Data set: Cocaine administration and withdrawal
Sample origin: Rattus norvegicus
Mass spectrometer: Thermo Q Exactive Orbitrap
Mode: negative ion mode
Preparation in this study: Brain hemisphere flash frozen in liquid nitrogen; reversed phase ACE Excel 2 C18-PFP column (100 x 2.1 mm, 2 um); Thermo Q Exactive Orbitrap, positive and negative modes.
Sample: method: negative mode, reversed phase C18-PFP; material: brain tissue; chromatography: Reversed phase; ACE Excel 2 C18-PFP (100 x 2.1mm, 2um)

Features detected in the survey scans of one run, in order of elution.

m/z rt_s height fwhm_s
233.1 33 1.1e5 2
259.1 35 1.6e5 2
357.0 35 1.5e5 2
133.1 35 8.4e4 2
145.0 36 9.1e5 2
96.9 36 7.9e5 2
171.0 36 7.4e5 2
269.0 36 5.8e5 2
366.8 36 4.0e5 2
117.0 36 4.0e5 2
292.9 36 3.9e5 2
101.0 36 2.6e5 2
147.1 36 2.1e5 3
343.0 36 1.8e5 2
440.7 36 1.0e5 2
431.0 36 9.6e4 3
471.9 36 8.4e4 2
454.8 36 6.1e4 2
300.1 36 2.4e5 2
398.0 36 1.4e5 2
174.0 36 1.3e5 2
243.0 36 1.0e5 2
390.9 36 8.8e4 3
495.8 36 7.5e4 2
238.1 36 1.9e5 2
175.1 36 6.9e4 2
672.6 36 6.8e4 1
188.1 36 6.6e4 2
140.0 37 5.5e5 2
280.1 37 7.8e4 2
421.0 37 7.6e4 2
518.9 37 6.7e4 2
333.1 37 1.9e6 2
146.0 37 1.3e6 2
244.0 37 6.8e5 2
258.0 37 2.0e5 2
469.9 37 2.0e5 3
323.1 37 1.6e5 2
463.9 37 1.4e5 2
281.0 37 1.4e5 2
157.0 37 1.2e5 2
287.0 37 9.8e4 2
604.9 37 9.4e4 1
132.1 37 8.9e4 2
427.0 37 7.5e4 2
102.1 37 6.7e4 2
218.0 38 2.7e5 2
329.0 38 1.3e5 2
652.9 38 6.9e4 2
787.8 38 6.6e4 2
364.9 38 5.8e4 2
195.1 38 9.0e5 2
165.0 38 3.0e5 2
565.1 38 9.4e4 2
220.1 38 8.3e4 2
135.1 38 1.9e5 2
131.0 39 6.2e4 4
606.1 39 5.9e4 2
208.0 39 5.6e4 3
124.0 39 4.0e5 3
245.0 39 2.4e5 2
104.0 39 1.5e5 2
266.9 39 8.4e4 2
308.0 39 6.1e4 2
236.1 39 5.9e4 2
292.1 39 5.7e4 2
145.0 40 1.1e6 2
214.0 40 8.2e5 2
88.0 40 1.3e5 2
228.9 40 1.2e5 2
117.0 40 7.4e4 4
388.9 40 6.4e4 2
118.0 40 3.5e5 2
305.1 40 1.7e5 2
400.9 40 9.2e4 2
393.9 40 6.4e4 3
325.1 40 4.0e5 3
332.1 40 2.6e5 2
298.0 40 2.0e5 2
304.1 40 9.7e4 2
278.9 40 8.4e4 2
318.1 40 8.0e4 2
260.9 40 7.1e4 4
161.0 41 2.3e5 3
286.1 41 9.8e4 2
372.1 41 7.6e4 2
436.0 41 7.4e4 3
388.0 41 6.4e4 2
179.0 41 2.3e6 2
186.0 41 8.3e5 2
366.1 41 4.5e5 2
359.0 41 4.2e5 2
89.0 41 3.4e5 2
185.1 41 3.3e5 3
119.0 41 2.6e5 2
373.1 41 1.5e5 4
365.2 41 1.4e5 2
101.0 41 1.3e5 3
113.0 41 1.3e5 2
225.0 41 1.1e5 2
